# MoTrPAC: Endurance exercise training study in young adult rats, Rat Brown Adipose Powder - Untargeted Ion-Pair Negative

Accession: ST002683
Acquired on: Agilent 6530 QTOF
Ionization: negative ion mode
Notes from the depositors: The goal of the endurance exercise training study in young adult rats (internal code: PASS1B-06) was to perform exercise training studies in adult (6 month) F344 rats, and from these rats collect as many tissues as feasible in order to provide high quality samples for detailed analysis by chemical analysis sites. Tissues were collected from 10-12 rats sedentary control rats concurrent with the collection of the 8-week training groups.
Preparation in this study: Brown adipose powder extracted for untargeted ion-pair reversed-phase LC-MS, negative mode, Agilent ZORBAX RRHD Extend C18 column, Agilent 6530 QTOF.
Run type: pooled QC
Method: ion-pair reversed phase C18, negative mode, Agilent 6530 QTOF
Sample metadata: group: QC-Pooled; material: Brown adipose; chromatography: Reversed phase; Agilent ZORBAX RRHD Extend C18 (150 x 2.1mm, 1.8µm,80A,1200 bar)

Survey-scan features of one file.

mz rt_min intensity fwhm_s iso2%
141.017 7.61 1.3e4 28 -
214.182 7.61 1.3e4 22 -
381.010 7.63 1.5e4 33 -
217.004 7.65 2.4e4 34 -
340.995 7.65 1.0e4 16 -
130.945 7.66 2.0e4 26 -
299.007 7.68 1.5e4 34 -
980.016 7.70 7.6e4 4 7
982.991 7.70 2.8e4 5 -
1051.947 7.70 1.2e4 4 -
303.033 7.73 2.4e4 6 -
709.127 7.73 2.0e4 6 9
325.015 7.73 2.0e4 6 16
449.058 7.88 1.5e4 5 -
647.065 7.90 4.8e5 5 6
323.029 7.90 4.4e5 7 3
971.100 7.90 7.6e4 5 12
408.007 7.90 6.8e4 7 -
669.046 7.90 5.6e4 6 7
993.081 7.90 4.7e4 5 10
345.011 7.90 3.8e4 7 -
422.954 7.90 2.0e4 7 -
1015.064 7.90 2.0e4 5 13
420.999 7.90 1.7e4 7 -
405.031 7.90 1.4e4 7 -
754.024 7.91 1.4e4 7 10
671.029 8.00 4.5e4 5 7
431.987 8.01 1.9e4 8 -
686.038 8.01 1.7e4 6 -
1065.040 8.01 1.1e4 6 16
347.016 8.03 2.5e5 8 2
710.048 8.03 1.7e5 5 7
695.038 8.03 1.2e5 6 7
1058.070 8.03 4.3e4 5 13
1073.079 8.03 3.5e4 5 12
732.028 8.03 2.4e4 8 7
1080.049 8.03 2.2e4 6 15
1043.060 8.03 1.8e4 6 14
717.018 8.03 1.4e4 6 8
410.007 8.03 1.2e4 8 -
362.025 8.05 1.5e5 8 3
725.058 8.05 5.3e4 7 8
1095.059 8.05 1.8e4 7 14
747.038 8.05 1.2e4 7 -
446.997 8.06 1.5e4 8 6
146.966 8.18 1.4e4 24 -
61.989 8.33 3.1e4 12 -
134.047 8.33 1.1e4 6 -
708.138 8.53 6.2e4 6 6
428.059 8.53 4.4e4 10 4
1084.146 8.53 2.4e4 9 13
707.136 8.53 1.1e4 7 -
693.120 8.55 1.5e6 6 6
346.057 8.55 1.3e6 7 2
1040.183 8.55 6.0e5 6 11
565.167 8.55 1.3e5 5 5
1062.164 8.55 1.1e5 8 13
715.101 8.55 8.8e4 9 7
445.982 8.55 6.7e4 7 8
409.052 8.55 4.4e4 9 5
1055.201 8.55 3.7e4 6 11
361.075 8.55 2.8e4 8 -
437.215 8.55 2.4e4 5 -
587.149 8.55 1.4e4 5 -
1078.136 8.55 1.2e4 9 20
218.104 8.56 3.5e4 6 -
281.099 8.56 2.1e4 6 -
318.029 8.56 1.6e4 6 -
303.081 8.56 1.1e4 7 -
431.034 8.58 6.3e4 11 3
325.108 8.60 5.5e4 5 6
800.079 8.60 1.2e4 12 -
146.966 8.80 1.3e4 26 -
612.082 9.03 2.9e5 6 -
634.061 9.03 2.8e4 8 -
649.093 9.04 1.2e4 9 -
611.145 9.06 1.9e6 7 14
633.127 9.06 1.2e5 9 14
655.109 9.06 1.7e4 9 12
958.207 9.06 1.3e4 12 -
711.070 9.06 1.1e4 8 22
773.197 9.11 1.0e5 6 18
661.127 9.11 1.4e4 6 17
554.123 9.13 5.0e4 6 13
795.180 9.13 1.0e4 6 21
257.029 9.18 1.0e4 5 -
822.180 9.19 1.5e4 7 -
354.061 9.21 4.1e4 6 7
341.085 9.23 1.5e4 7 14
632.100 9.24 2.1e5 6 5
843.136 9.24 1.8e5 6 6
421.065 9.24 1.7e5 6 2
1054.172 9.24 1.1e5 6 10
865.117 9.24 5.4e4 7 6
1076.153 9.24 5.0e4 6 10
210.029 9.24 4.2e4 7 -
501.031 9.24 3.7e4 5 7
289.995 9.24 3.3e4 6 -
78.960 9.24 2.4e4 7 -
825.126 9.24 1.3e4 5 8
614.090 9.24 1.2e4 6 -
948.654 9.24 1.1e4 4 -
1159.690 9.24 1.1e4 4 -
96.970 9.24 1.1e4 6 -
712.066 9.24 1.1e4 5 -
654.082 9.26 3.3e4 7 5
443.046 9.26 1.5e4 8 -
1098.135 9.26 1.4e4 7 -
399.047 9.28 1.1e4 5 -
887.100 9.28 1.1e4 7 10
613.141 9.33 1.6e5 6 6
434.994 9.33 1.9e4 6 -
929.143 9.33 1.1e4 5 26
604.070 9.36 7.1e4 6 -
643.117 9.36 1.2e4 5 18
565.048 9.38 1.1e5 6 5
606.075 9.41 1.2e6 7 5
628.056 9.41 6.4e4 7 6
1172.128 9.41 1.6e4 5 16
678.097 9.43 1.1e4 6 -
821.121 9.44 2.0e4 7 16
730.091 9.46 3.7e4 6 13
662.101 9.46 2.3e4 6 -
540.054 9.46 1.6e4 12 -
993.114 9.46 1.2e4 4 -
386.033 9.48 1.3e5 6 10
714.117 9.49 2.1e4 6 8
588.075 9.56 3.5e4 6 8
483.016 9.56 1.7e4 6 14
618.086 9.59 1.7e4 6 11
396.054 9.63 1.0e4 5 15
302.996 9.64 5.2e4 6 10
558.064 9.66 1.4e5 6 5
585.076 9.66 1.3e5 5 5
696.107 9.68 6.9e4 6 9
566.123 9.68 2.9e4 6 15
665.068 9.69 1.5e4 7 14
442.017 9.71 7.3e4 6 3
702.097 9.71 1.6e4 6 15
678.097 9.73 2.4e4 6 -
402.996 9.74 3.3e4 6 -
381.986 9.76 5.9e4 5 6
639.017 9.76 1.4e4 4 12
195.993 9.78 9.8e4 4 5
392.993 9.78 6.6e4 4 -
124.008 9.78 5.0e4 5 5
152.003 9.78 2.8e4 5 -
414.975 9.78 1.3e4 4 -
742.069 9.79 9.3e4 6 8
939.068 9.79 2.4e4 4 15
840.036 9.83 5.6e4 5 11
938.004 9.83 2.6e4 4 14
96.961 9.84 1.2e4 7 -
523.990 9.89 3.0e4 5 8
678.097 9.89 2.6e4 6 7
338.989 9.91 3.2e4 7 -
766.018 9.93 7.8e4 5 6
1193.047 9.93 1.8e4 4 14
788.000 9.93 1.6e4 6 -
426.023 9.94 7.5e5 6 3
853.052 9.94 3.5e5 6 7
572.080 9.94 7.5e4 6 5
875.034 9.94 5.9e4 7 8
864.116 9.94 5.2e4 5 9
448.004 9.94 2.6e4 7 3
441.041 9.94 1.8e4 6 -
868.070 9.94 1.7e4 5 -
999.109 9.94 1.4e4 6 13
437.087 9.96 6.7e4 6 6
511.000 9.96 3.6e4 8 4
837.096 9.96 2.1e4 7 12
897.016 9.96 1.1e4 8 9
780.035 9.98 1.4e4 5 -
813.075 10.01 1.0e4 6 24
191.020 10.04 1.8e4 7 -
662.157 10.08 1.0e5 5 14
684.139 10.09 1.2e4 6 18
746.108 10.21 6.1e4 6 15
768.089 10.21 1.2e4 7 21
426.022 10.28 5.7e4 7 -
146.966 10.28 1.2e4 22 -
582.118 10.31 4.4e4 6 14
803.111 10.33 1.2e4 10 13
982.991 10.38 3.1e5 4 4
980.016 10.38 1.5e5 4 5
853.163 10.39 1.0e4 7 20
639.139 10.41 1.9e4 6 20
303.084 10.43 1.4e4 5 -
408.131 10.56 1.1e5 6 -
345.135 10.56 6.5e4 6 -
691.276 10.56 3.6e4 4 11
61.989 10.56 2.1e4 7 -
445.060 10.56 1.1e4 6 13
430.112 10.56 1.1e4 6 -
782.058 10.57 2.0e4 6 22
579.027 10.66 1.3e5 6 5
601.009 10.66 1.6e4 6 -
804.096 10.67 2.0e4 6 -
801.095 10.67 1.2e4 6 -
887.117 10.71 3.0e4 7 11
